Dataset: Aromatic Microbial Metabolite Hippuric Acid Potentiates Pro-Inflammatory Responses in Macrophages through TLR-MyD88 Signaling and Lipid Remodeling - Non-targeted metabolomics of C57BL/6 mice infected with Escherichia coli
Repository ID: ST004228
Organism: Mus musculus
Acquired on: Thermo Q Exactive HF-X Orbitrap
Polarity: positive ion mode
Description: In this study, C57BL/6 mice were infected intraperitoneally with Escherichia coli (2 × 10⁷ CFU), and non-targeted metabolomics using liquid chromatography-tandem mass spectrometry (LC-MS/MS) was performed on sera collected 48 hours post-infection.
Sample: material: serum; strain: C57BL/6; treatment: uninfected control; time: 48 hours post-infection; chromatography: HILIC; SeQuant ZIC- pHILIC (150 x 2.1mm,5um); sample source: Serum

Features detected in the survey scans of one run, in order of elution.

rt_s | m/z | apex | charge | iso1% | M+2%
78 | 343.2272 | 6.9e5 | - | - | -
78 | 393.3007 | 6.9e5 | - | - | -
78 | 201.1280 | 6.9e5 | - | - | -
78 | 233.1543 | 6.5e5 | - | - | -
78 | 480.3694 | 6.5e5 | - | - | -
78 | 298.2749 | 6.4e5 | - | - | -
78 | 434.3277 | 5.9e5 | - | - | -
78 | 323.2588 | 5.9e5 | - | - | -
78 | 187.1487 | 5.8e5 | - | - | -
78 | 412.3430 | 4.7e5 | - | - | -
78 | 197.0814 | 4.6e5 | - | - | -
78 | 347.1860 | 4.6e5 | - | - | -
78 | 187.1123 | 4.5e5 | - | - | -
78 | 307.2637 | 4.5e5 | - | - | -
78 | 115.0546 | 4.5e5 | - | - | -
78 | 143.0860 | 4.4e5 | - | - | -
78 | 181.1592 | 4.4e5 | - | - | -
78 | 175.1123 | 4.2e5 | - | - | -
78 | 312.2539 | 4.2e5 | - | - | -
78 | 355.2632 | 4.2e5 | - | - | -
78 | 443.3164 | 4.1e5 | - | - | -
78 | 437.3272 | 4.1e5 | - | - | -
78 | 375.1810 | 4.0e5 | - | - | -
78 | 377.3058 | 4.0e5 | - | - | -
78 | 203.1436 | 4.0e5 | - | - | -
78 | 293.2481 | 3.9e5 | - | - | -
78 | 157.1017 | 3.8e5 | - | - | -
78 | 375.2899 | 3.8e5 | - | - | -
78 | 435.3842 | 3.7e5 | - | - | -
78 | 403.3214 | 3.6e5 | - | - | -
78 | 265.2168 | 3.6e5 | - | - | -
78 | 273.1854 | 3.5e5 | - | - | -
78 | 183.1174 | 3.4e5 | - | - | -
78 | 245.1542 | 3.4e5 | - | - | -
78 | 389.2694 | 3.0e5 | - | - | -
78 | 361.2741 | 2.7e5 | - | - | -
79 | 285.2219 | 5.0e6 | 1 | 19 | -
79 | 91.0546 | 4.8e6 | 1 | 7 | -
79 | 305.2480 | 3.7e6 | 1 | 18 | -
79 | 320.2591 | 2.6e6 | 1 | 21 | -
